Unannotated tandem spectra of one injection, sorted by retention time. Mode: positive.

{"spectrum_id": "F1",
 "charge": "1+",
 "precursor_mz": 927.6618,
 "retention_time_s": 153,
 "mz": [165.0135, 286.1580, 659.4284, 689.7894, 766.4349, 811.4318, 911.7081, 927.6611],
 "relInt": [1, 1, 1, 1, 1, 1, 1, 100]}

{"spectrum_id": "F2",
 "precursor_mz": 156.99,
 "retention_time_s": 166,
 "mz": [53.9397, 61.0112, 72.9376, 74.9380, 78.9974, 92.9484, 97.0079, 106.9921, 110.0713, 113.9637, 114.9664, 115.9641, 125.0024, 126.9553, 133.9498, 133.9745, 144.9657, 151.9605],
 "relInt": [12, 4, 7, 30, 8, 9, 23, 56, 7, 4, 6, 100, 71, 14, 9, 22, 7, 3]}

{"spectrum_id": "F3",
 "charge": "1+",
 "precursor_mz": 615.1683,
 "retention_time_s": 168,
 "mz": [114.0918, 169.0477, 307.0576, 308.0601, 331.1001, 447.5178, 461.5626, 469.1071, 615.1688],
 "relInt": [9, 3, 100, 4, 60, 2, 2, 8, 75]}

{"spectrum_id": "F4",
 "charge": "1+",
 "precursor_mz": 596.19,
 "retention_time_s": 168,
 "mz": [64.0249, 71.0497, 85.0289, 86.0322, 285.0757, 286.0790, 287.0814, 288.0840],
 "relInt": [4, 9, 11, 2, 96, 100, 91, 15]}

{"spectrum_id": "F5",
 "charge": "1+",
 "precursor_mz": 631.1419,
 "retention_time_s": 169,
 "mz": [64.9034, 114.0914, 191.1725, 341.0341, 359.0445, 374.0085, 416.8834, 588.2337, 593.1006, 599.4467],
 "relInt": [4, 26, 5, 33, 100, 7, 6, 5, 10, 6]}

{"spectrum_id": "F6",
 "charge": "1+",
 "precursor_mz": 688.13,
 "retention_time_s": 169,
 "mz": [69.9655, 285.0768, 338.9935, 355.9997, 357.0054, 358.0089, 367.9976, 370.0143, 374.0078, 375.0136, 398.0082, 399.0147, 411.0164, 412.0203, 413.0310, 424.0201, 425.0309, 482.3727],
 "relInt": [4, 3, 4, 6, 100, 18, 5, 6, 39, 27, 40, 26, 38, 5, 12, 5, 14, 3]}

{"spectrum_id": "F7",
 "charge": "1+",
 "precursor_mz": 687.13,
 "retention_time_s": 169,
 "mz": [285.0753, 316.3761, 338.9904, 355.9990, 357.0051, 358.0135, 370.0117, 374.0075, 375.0140, 398.0075, 399.0125, 410.0094, 411.0152, 413.0299, 424.0227, 425.0302, 435.0142, 622.0569],
 "relInt": [8, 5, 7, 11, 100, 10, 7, 94, 35, 95, 22, 9, 29, 5, 27, 8, 7, 6]}

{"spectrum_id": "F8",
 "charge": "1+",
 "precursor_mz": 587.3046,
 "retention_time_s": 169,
 "mz": [114.0922, 120.9750, 266.9645, 331.0974, 357.0052, 374.0060, 412.0760, 425.2509, 431.1895, 489.2309, 517.2232, 587.3024],
 "relInt": [2, 2, 2, 3, 11, 2, 2, 12, 3, 2, 2, 100]}

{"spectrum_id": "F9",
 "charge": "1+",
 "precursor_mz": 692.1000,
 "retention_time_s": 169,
 "mz": [114.0921, 134.9944, 141.1603, 272.2255, 355.9967, 357.0061, 360.9996, 372.0280, 374.0084, 375.0135, 379.0128, 398.0086, 410.0102, 411.0162, 412.0244, 424.0233, 527.9775, 654.3170],
 "relInt": [6, 5, 5, 5, 9, 45, 11, 7, 98, 24, 9, 100, 23, 6, 11, 22, 6, 6]}

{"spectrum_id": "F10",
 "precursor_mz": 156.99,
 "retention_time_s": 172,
 "mz": [53.9397, 72.9376, 74.9380, 78.9974, 92.9484, 97.0078, 106.9921, 110.0716, 113.9637, 114.9658, 115.9641, 116.9719, 125.0024, 126.9553, 133.9499, 133.9744, 144.9656, 151.9604],
 "relInt": [10, 6, 31, 11, 9, 24, 57, 7, 5, 4, 100, 2, 75, 16, 8, 20, 7, 3]}

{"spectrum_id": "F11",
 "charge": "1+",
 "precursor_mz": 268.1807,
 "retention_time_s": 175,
 "mz": [74.0969, 175.1228, 195.0914, 268.1802],
 "relInt": [100, 14, 52, 14]}

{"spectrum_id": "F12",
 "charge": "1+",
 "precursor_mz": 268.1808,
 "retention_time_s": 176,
 "mz": [74.0969, 75.1003, 175.1227, 176.1260, 195.0915, 196.0949, 268.1802],
 "relInt": [100, 7, 13, 2, 45, 12, 11]}

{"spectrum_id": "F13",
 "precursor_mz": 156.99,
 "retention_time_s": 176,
 "mz": [53.9398, 72.9375, 74.9380, 78.9974, 88.9527, 92.9484, 97.0078, 106.9921, 110.0717, 113.9637, 114.9659, 115.9641, 125.0025, 126.9553, 133.9499, 133.9744, 144.9655, 151.9603],
 "relInt": [10, 7, 32, 9, 2, 10, 22, 53, 8, 5, 4, 100, 69, 14, 7, 21, 6, 3]}

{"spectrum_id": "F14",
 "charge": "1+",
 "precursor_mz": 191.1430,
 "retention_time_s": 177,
 "mz": [67.0547, 71.0497, 85.0651, 93.0701, 95.0494, 97.0652, 105.0701, 107.0857, 109.1014, 121.1011, 123.0805, 131.0854, 133.1010, 135.0804, 147.1166, 149.1323, 173.1323, 191.1428],
 "relInt": [14, 33, 17, 12, 13, 12, 21, 71, 73, 57, 19, 42, 35, 32, 24, 19, 50, 100]}

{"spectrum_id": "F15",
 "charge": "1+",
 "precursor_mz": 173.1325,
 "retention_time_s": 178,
 "mz": [90.9036, 98.0964, 105.0699, 117.0698, 119.0853, 131.0854, 131.9296, 132.0889, 143.0853, 144.0930, 145.1010, 148.9763, 149.9401, 149.9781, 158.1088, 171.1168, 173.1322],
 "relInt": [2, 2, 3, 2, 4, 48, 4, 3, 2, 2, 17, 2, 5, 2, 16, 2, 100]}

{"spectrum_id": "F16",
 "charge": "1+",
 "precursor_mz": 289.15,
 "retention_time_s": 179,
 "mz": [92.0496, 94.0655, 195.0916, 196.0951, 289.1525],
 "relInt": [2, 11, 100, 19, 20]}

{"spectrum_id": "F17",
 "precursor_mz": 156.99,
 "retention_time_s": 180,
 "mz": [53.9397, 72.9376, 74.9380, 78.9975, 92.9484, 97.0079, 105.9552, 106.9921, 110.0715, 113.9637, 114.9653, 115.9641, 125.0025, 126.9553, 133.9502, 133.9745, 144.9657, 151.9603],
 "relInt": [8, 7, 30, 8, 11, 19, 3, 42, 7, 6, 4, 100, 61, 12, 7, 19, 4, 3]}

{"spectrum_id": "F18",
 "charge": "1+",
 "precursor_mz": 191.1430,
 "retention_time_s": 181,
 "mz": [71.0497, 95.0858, 97.0647, 105.0698, 105.9629, 107.0857, 109.0648, 109.1013, 121.1010, 123.0805, 131.0854, 133.1012, 135.0802, 147.1167, 149.0961, 149.1323, 173.1322, 191.1428],
 "relInt": [21, 13, 11, 12, 12, 46, 11, 50, 37, 17, 36, 31, 47, 17, 15, 16, 56, 100]}

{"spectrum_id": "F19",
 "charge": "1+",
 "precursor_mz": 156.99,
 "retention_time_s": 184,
 "mz": [53.9398, 65.0362, 72.9375, 74.9380, 78.9974, 88.9526, 92.9484, 97.0078, 106.9921, 110.0715, 113.9637, 114.9646, 115.9641, 125.0025, 126.9554, 133.9500, 133.9745, 144.9655],
 "relInt": [9, 3, 5, 29, 8, 3, 9, 19, 44, 7, 5, 5, 100, 60, 12, 5, 21, 5]}

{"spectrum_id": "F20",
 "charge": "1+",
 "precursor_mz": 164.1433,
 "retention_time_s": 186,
 "mz": [55.9350, 71.9296, 72.9375, 74.9529, 84.9600, 90.9480, 95.0495, 105.0702, 105.9347, 107.0858, 109.0647, 113.9637, 119.0848, 123.9544, 131.9743, 135.9447, 140.9723, 164.1430],
 "relInt": [10, 2, 16, 1, 4, 10, 1, 1, 2, 2, 1, 51, 1, 1, 14, 2, 2, 100]}

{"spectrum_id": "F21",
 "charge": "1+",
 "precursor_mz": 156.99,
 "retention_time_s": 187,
 "mz": [53.9397, 72.9375, 74.9380, 78.9974, 92.9483, 97.0078, 106.9921, 110.0715, 113.9636, 114.9652, 115.9641, 116.9717, 125.0024, 126.9552, 133.9499, 133.9744, 144.9655, 151.9603],
 "relInt": [9, 6, 29, 8, 10, 21, 49, 8, 5, 5, 100, 3, 67, 14, 7, 19, 4, 3]}

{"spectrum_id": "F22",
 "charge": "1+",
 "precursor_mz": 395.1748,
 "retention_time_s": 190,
 "mz": [96.0809, 98.0966, 182.1539, 311.1166, 312.1170],
 "relInt": [3, 100, 14, 49, 2]}

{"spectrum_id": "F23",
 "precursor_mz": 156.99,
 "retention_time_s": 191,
 "mz": [53.9397, 72.9375, 73.9380, 74.9380, 78.9974, 92.9483, 97.0079, 106.9921, 110.0714, 113.9637, 114.9651, 115.9641, 125.0025, 126.9553, 133.9501, 133.9744, 144.9657, 151.9605],
 "relInt": [11, 6, 2, 35, 9, 10, 21, 53, 7, 4, 6, 100, 73, 13, 6, 18, 5, 3]}

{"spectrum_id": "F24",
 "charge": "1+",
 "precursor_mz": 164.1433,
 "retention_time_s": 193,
 "mz": [55.9350, 72.9376, 81.0702, 84.9598, 90.9480, 93.0701, 100.0245, 105.9348, 107.0856, 109.0650, 113.9638, 117.0699, 118.9427, 121.1013, 131.9743, 135.9449, 145.0648, 164.1431],
 "relInt": [8, 16, 2, 4, 8, 1, 3, 4, 3, 1, 51, 1, 2, 1, 15, 3, 2, 100]}

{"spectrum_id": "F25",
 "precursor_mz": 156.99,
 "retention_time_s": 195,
 "mz": [53.9397, 72.9376, 73.9380, 74.9380, 78.9974, 86.9734, 92.9484, 97.0078, 106.9921, 110.0713, 113.9639, 114.9660, 115.9641, 125.0024, 126.9554, 133.9500, 133.9745, 144.9658],
 "relInt": [9, 5, 2, 31, 9, 2, 9, 18, 42, 6, 6, 4, 100, 59, 11, 6, 21, 5]}

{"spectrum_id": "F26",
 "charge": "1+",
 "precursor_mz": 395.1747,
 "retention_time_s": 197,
 "mz": [96.0809, 98.0966, 99.1000, 182.1535, 294.0900, 311.1165, 312.1207],
 "relInt": [2, 100, 2, 17, 2, 49, 3]}

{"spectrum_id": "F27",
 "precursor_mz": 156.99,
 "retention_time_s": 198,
 "mz": [53.9397, 72.9376, 74.9380, 78.9975, 83.0860, 92.9484, 97.0079, 106.9921, 110.0712, 113.9638, 114.9655, 115.9641, 116.9719, 125.0025, 126.9554, 133.9503, 133.9745, 144.9657],
 "relInt": [9, 5, 29, 9, 3, 9, 21, 51, 6, 5, 4, 100, 3, 61, 13, 5, 17, 4]}

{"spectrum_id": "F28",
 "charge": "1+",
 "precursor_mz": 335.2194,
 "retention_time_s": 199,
 "mz": [54.9605, 64.9353, 64.9380, 187.9631, 277.1762, 313.1306, 317.2071, 324.8488, 335.2181],
 "relInt": [5, 5, 28, 4, 9, 4, 19, 4, 100]}

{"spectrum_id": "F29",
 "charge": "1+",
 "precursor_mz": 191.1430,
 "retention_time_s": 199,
 "mz": [61.0112, 81.0704, 95.0493, 95.0859, 105.0701, 105.9633, 107.0855, 109.1012, 121.1014, 131.0855, 133.1010, 135.0803, 145.1010, 147.1168, 149.0963, 149.1325, 173.1325, 191.1427],
 "relInt": [5, 6, 11, 15, 5, 12, 20, 6, 19, 14, 18, 100, 5, 11, 11, 11, 26, 59]}

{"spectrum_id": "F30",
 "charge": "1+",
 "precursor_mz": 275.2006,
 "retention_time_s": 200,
 "mz": [55.0549, 67.0548, 79.0546, 81.0703, 91.0546, 93.0702, 95.0859, 105.0701, 107.0857, 109.1014, 119.0856, 121.1014, 131.0857, 133.1012, 134.1045, 145.1012, 147.1167, 275.2003],
 "relInt": [23, 33, 27, 48, 47, 36, 30, 84, 39, 24, 69, 25, 25, 100, 22, 36, 71, 67]}

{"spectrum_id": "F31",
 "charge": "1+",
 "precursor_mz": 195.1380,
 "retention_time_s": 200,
 "mz": [55.9351, 61.0113, 67.0548, 69.0704, 79.0546, 81.0703, 90.9478, 91.0546, 93.0702, 95.0858, 107.0857, 118.9250, 133.1010, 135.1167, 151.9585, 159.1166, 177.1271, 195.1375],
 "relInt": [23, 23, 51, 21, 33, 100, 30, 28, 69, 42, 34, 45, 48, 57, 20, 24, 22, 28]}

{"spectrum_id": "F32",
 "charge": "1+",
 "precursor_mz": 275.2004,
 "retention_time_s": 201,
 "mz": [55.0549, 67.0548, 69.0704, 79.0547, 81.0703, 91.0545, 93.0702, 95.0859, 105.0701, 107.0857, 119.0856, 121.1012, 131.0855, 133.1011, 145.1012, 147.1166, 159.1165, 275.2001],
 "relInt": [19, 31, 19, 19, 38, 39, 32, 26, 64, 36, 63, 22, 25, 100, 27, 60, 18, 80]}

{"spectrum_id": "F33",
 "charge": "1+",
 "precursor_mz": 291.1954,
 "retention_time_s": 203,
 "mz": [67.0548, 79.0546, 81.0702, 83.0495, 93.0702, 95.0858, 105.0698, 107.0493, 107.0854, 119.0856, 121.0647, 131.0853, 133.1010, 135.0803, 147.0803, 161.0961, 273.1838, 291.1945],
 "relInt": [32, 32, 59, 42, 49, 46, 44, 74, 40, 45, 53, 41, 51, 100, 38, 48, 53, 75]}

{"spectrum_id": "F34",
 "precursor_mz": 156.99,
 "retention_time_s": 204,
 "mz": [53.9397, 72.9377, 73.9381, 74.9380, 78.9975, 92.9483, 97.0079, 106.9921, 110.0715, 113.9639, 114.9664, 115.9641, 116.9719, 125.0025, 126.9554, 133.9501, 133.9744, 144.9660],
 "relInt": [8, 6, 3, 29, 8, 11, 17, 40, 5, 5, 4, 100, 2, 51, 12, 5, 21, 3]}

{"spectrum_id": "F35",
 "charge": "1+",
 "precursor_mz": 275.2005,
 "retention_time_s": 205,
 "mz": [67.0547, 69.0703, 79.0545, 81.0702, 91.0544, 93.0703, 95.0859, 105.0700, 107.0855, 119.0855, 131.0851, 133.1009, 145.1009, 147.1167, 149.0959, 159.1168, 161.1322, 275.1998],
 "relInt": [31, 26, 22, 47, 39, 47, 41, 91, 36, 82, 30, 100, 38, 63, 23, 31, 22, 100]}

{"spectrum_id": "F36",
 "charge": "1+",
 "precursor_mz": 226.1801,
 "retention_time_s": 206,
 "mz": [55.0549, 57.0706, 67.0548, 69.0704, 79.0546, 81.0703, 83.0860, 93.0702, 95.0858, 97.1015, 107.0857, 111.0807, 114.0913, 121.1013, 124.1120, 163.1478, 180.1744, 226.1800],
 "relInt": [25, 19, 21, 31, 17, 70, 77, 30, 51, 43, 50, 17, 17, 38, 23, 59, 100, 34]}

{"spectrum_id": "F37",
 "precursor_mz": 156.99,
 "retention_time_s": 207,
 "mz": [53.9397, 72.9376, 73.9380, 74.9380, 78.9974, 92.9483, 97.0078, 106.9920, 110.0713, 113.9636, 114.9658, 115.9641, 116.9717, 125.0024, 126.9552, 133.9498, 133.9745, 144.9659],
 "relInt": [7, 6, 3, 31, 8, 11, 18, 38, 6, 6, 4, 100, 2, 54, 11, 5, 19, 3]}

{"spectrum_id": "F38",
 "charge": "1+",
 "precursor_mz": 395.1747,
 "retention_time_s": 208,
 "mz": [98.0966, 99.1001, 182.1537, 311.1164],
 "relInt": [100, 2, 20, 52]}

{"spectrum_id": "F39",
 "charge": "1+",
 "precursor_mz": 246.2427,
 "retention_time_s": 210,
 "mz": [57.0705, 70.0656, 71.0859, 88.0760, 91.0549, 102.0915, 106.0864, 118.9664, 190.1725, 211.2271, 223.9191, 228.2320, 246.2425],
 "relInt": [4, 4, 1, 12, 1, 4, 11, 1, 1, 1, 1, 10, 100]}

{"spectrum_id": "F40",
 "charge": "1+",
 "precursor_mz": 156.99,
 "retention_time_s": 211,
 "mz": [53.9398, 72.9376, 73.9380, 74.9380, 78.9974, 92.9484, 97.0079, 106.9921, 110.0713, 113.9638, 114.9658, 115.9641, 125.0025, 126.9554, 133.9501, 133.9744, 144.9658, 151.9602],
 "relInt": [7, 5, 2, 30, 7, 10, 16, 37, 6, 4, 4, 100, 52, 9, 6, 20, 4, 2]}

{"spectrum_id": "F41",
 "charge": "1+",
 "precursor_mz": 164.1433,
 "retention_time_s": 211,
 "mz": [55.9350, 72.9376, 84.9599, 90.9480, 93.0702, 105.9347, 107.0855, 113.9638, 119.0855, 121.1005, 131.9740, 135.9452, 164.1431],
 "relInt": [8, 18, 1, 8, 2, 2, 4, 65, 1, 1, 15, 2, 100]}

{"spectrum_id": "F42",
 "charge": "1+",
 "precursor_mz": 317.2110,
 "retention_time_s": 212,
 "mz": [93.0702, 95.0856, 105.0701, 107.0857, 109.1012, 119.0855, 121.1012, 133.1010, 135.1164, 145.1010, 147.1165, 149.0953, 159.1162, 165.0908, 171.1164, 239.1795, 257.1891, 299.1992],
 "relInt": [28, 26, 38, 100, 35, 55, 43, 45, 13, 15, 23, 12, 12, 37, 14, 53, 43, 39]}

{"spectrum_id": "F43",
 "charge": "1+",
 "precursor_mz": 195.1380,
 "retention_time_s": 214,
 "mz": [55.9351, 67.0548, 79.0546, 81.0338, 81.0703, 83.0859, 90.9481, 91.0545, 93.0701, 95.0858, 107.0856, 118.9250, 133.1011, 135.1167, 149.1325, 159.1168, 177.1270, 195.1369],
 "relInt": [22, 48, 26, 23, 100, 20, 20, 31, 65, 39, 32, 21, 38, 58, 29, 24, 21, 20]}

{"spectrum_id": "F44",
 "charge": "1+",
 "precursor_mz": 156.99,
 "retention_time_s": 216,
 "mz": [53.9398, 72.9375, 73.9381, 74.9380, 78.9975, 92.9485, 97.0079, 106.9921, 110.0716, 113.9638, 114.9655, 115.9642, 116.9719, 125.0025, 126.9553, 133.9500, 133.9746, 144.9659],
 "relInt": [7, 5, 2, 32, 7, 10, 17, 42, 5, 5, 4, 100, 3, 54, 11, 5, 20, 3]}

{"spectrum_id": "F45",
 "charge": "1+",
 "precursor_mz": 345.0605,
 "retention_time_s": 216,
 "mz": [111.8542, 163.0947, 168.8776, 230.9125, 278.7237, 285.0394, 301.0316, 313.0339, 314.0404, 315.0142, 329.0263, 330.0366, 331.0401, 345.0601],
 "relInt": [2, 2, 2, 2, 2, 13, 3, 98, 6, 13, 4, 100, 4, 66]}

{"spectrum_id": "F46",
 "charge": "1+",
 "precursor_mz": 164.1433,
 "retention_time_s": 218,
 "mz": [55.9349, 72.9376, 90.9480, 100.0244, 105.9349, 107.0857, 113.9638, 119.0856, 120.1020, 123.9545, 131.9741, 135.9450, 140.9724, 145.1010, 164.1431],
 "relInt": [6, 15, 9, 1, 3, 4, 60, 2, 1, 1, 15, 2, 1, 1, 100]}

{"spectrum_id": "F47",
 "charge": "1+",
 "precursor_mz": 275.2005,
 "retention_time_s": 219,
 "mz": [81.0703, 91.0546, 93.0701, 95.0857, 105.0700, 107.0857, 109.0651, 119.0856, 121.1014, 131.0856, 133.1011, 145.1008, 147.1168, 159.1166, 161.1324, 208.8827, 226.8930, 275.1995],
 "relInt": [38, 44, 33, 33, 73, 33, 12, 81, 30, 35, 100, 31, 57, 13, 33, 14, 29, 92]}

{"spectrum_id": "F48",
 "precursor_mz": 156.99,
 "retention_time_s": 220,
 "mz": [53.9397, 72.9376, 73.9381, 74.9380, 78.9974, 92.9483, 97.0078, 106.9921, 110.0716, 113.9637, 114.9663, 115.9641, 125.0025, 126.9553, 133.9502, 133.9745, 142.0775, 144.9655],
 "relInt": [7, 5, 2, 34, 9, 10, 17, 38, 5, 4, 4, 100, 53, 9, 4, 20, 2, 3]}

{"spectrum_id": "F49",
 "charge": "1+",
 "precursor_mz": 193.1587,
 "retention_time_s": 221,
 "mz": [69.0705, 81.0704, 91.0546, 93.0702, 95.0860, 105.0699, 107.0857, 109.0649, 119.0858, 123.1164, 133.1010, 135.0436, 135.1167, 136.1202, 137.0960, 147.1167, 175.1480, 193.1582],
 "relInt": [13, 19, 7, 60, 12, 10, 56, 18, 24, 6, 27, 4, 100, 8, 9, 7, 26, 21]}

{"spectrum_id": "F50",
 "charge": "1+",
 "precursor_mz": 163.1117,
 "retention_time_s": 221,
 "mz": [69.0341, 79.0547, 84.9602, 91.0544, 93.0703, 105.0702, 107.0858, 113.9639, 117.0699, 119.0858, 121.0651, 121.1013, 130.0780, 135.0812, 135.1168, 136.1203, 145.1011, 163.1117],
 "relInt": [15, 6, 17, 6, 38, 12, 100, 16, 5, 14, 5, 42, 4, 5, 100, 4, 47, 79]}

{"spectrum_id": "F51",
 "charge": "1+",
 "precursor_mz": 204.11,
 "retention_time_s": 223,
 "mz": [84.9602, 113.9639, 116.9518, 128.9512, 131.9739, 133.1008, 159.1175, 162.9733, 180.9842, 204.1074],
 "relInt": [86, 44, 9, 11, 10, 9, 12, 12, 13, 100]}

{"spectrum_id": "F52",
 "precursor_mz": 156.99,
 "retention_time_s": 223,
 "mz": [53.9397, 72.9376, 73.9381, 74.9381, 78.9975, 92.9485, 97.0080, 106.9922, 110.0715, 113.9638, 114.9655, 115.9643, 116.9730, 125.0026, 126.9555, 133.9501, 133.9746, 144.9659],
 "relInt": [7, 4, 2, 32, 7, 10, 17, 37, 5, 5, 4, 100, 2, 50, 9, 5, 21, 3]}

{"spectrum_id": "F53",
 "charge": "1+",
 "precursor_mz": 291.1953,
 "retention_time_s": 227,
 "mz": [81.0702, 93.0700, 95.0859, 107.0856, 109.0651, 111.0806, 119.0854, 121.1013, 123.0805, 135.0804, 145.1009, 149.0958, 151.0752, 161.0957, 189.1271, 207.1376, 233.1534, 291.1941],
 "relInt": [12, 10, 12, 10, 16, 30, 10, 10, 14, 20, 12, 9, 100, 9, 29, 66, 12, 10]}

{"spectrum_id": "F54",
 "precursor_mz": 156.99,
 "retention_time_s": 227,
 "mz": [53.9397, 72.9376, 74.9380, 78.9974, 90.9479, 92.9484, 97.0079, 106.9921, 110.0715, 113.9639, 114.9660, 115.9641, 116.9719, 125.0025, 126.9553, 133.9502, 133.9745, 144.9657],
 "relInt": [7, 4, 32, 7, 2, 9, 16, 40, 6, 4, 4, 100, 2, 50, 8, 5, 23, 3]}

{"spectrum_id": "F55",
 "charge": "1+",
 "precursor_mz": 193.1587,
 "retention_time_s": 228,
 "mz": [71.0496, 81.0704, 93.0702, 95.0858, 105.0701, 107.0857, 107.9600, 109.1012, 111.0805, 119.0493, 119.0856, 123.0802, 133.1009, 135.1167, 137.0961, 147.1167, 175.1479, 193.1585],
 "relInt": [15, 12, 26, 20, 18, 57, 12, 9, 22, 25, 25, 11, 38, 100, 18, 9, 77, 65]}

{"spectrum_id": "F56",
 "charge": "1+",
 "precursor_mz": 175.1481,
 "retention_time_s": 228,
 "mz": [55.0547, 66.0779, 67.0546, 69.0704, 81.0703, 91.0545, 93.0700, 95.0859, 105.0699, 107.0856, 119.0856, 125.0029, 133.1011, 133.9285, 134.9546, 147.1166, 151.9394, 175.1479],
 "relInt": [4, 3, 2, 9, 16, 4, 6, 12, 18, 8, 54, 2, 59, 6, 2, 18, 6, 100]}

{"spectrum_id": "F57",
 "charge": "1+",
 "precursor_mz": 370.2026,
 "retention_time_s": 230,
 "mz": [58.0658, 72.0812, 106.0653, 107.0686, 313.1436, 370.2025],
 "relInt": [31, 3, 100, 2, 4, 12]}

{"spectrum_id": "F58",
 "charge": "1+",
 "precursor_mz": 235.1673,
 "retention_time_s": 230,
 "mz": [57.0704, 69.0704, 79.0546, 81.0705, 93.0703, 94.0604, 95.0859, 105.0704, 107.0858, 109.1011, 119.0858, 121.1013, 128.9886, 133.1010, 147.1163, 179.1064, 212.9638, 235.1680],
 "relInt": [10, 5, 20, 6, 11, 5, 8, 5, 9, 6, 7, 10, 5, 12, 6, 20, 6, 100]}

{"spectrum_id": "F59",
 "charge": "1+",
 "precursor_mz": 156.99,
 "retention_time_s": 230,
 "mz": [53.9398, 72.9376, 74.9380, 78.9975, 92.9484, 97.0078, 106.9921, 110.0716, 113.9635, 114.9653, 115.9642, 116.9716, 125.0025, 126.9553, 133.9500, 133.9745, 144.9658],
 "relInt": [7, 5, 33, 7, 10, 17, 40, 5, 5, 4, 100, 2, 52, 10, 4, 20, 3]}

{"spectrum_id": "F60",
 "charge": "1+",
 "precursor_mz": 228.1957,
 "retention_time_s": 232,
 "mz": [55.0549, 67.0548, 69.0704, 81.0703, 83.0859, 93.0702, 95.0858, 96.0892, 97.0652, 97.1015, 109.1013, 111.0805, 119.0859, 123.1169, 133.1012, 147.1168, 175.1482, 212.0652],
 "relInt": [22, 37, 29, 51, 42, 16, 100, 5, 9, 23, 58, 5, 12, 12, 15, 5, 22, 18]}

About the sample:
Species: Euphorbiaceae
Acquired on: Q-Exactive Plus
Preparation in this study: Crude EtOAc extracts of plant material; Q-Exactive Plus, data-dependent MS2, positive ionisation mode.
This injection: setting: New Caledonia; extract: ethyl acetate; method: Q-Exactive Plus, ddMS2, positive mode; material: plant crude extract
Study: New Caledonian Euphorbiaceae part1
Keywords: euphorbiaceae, new-caledonia
Accession: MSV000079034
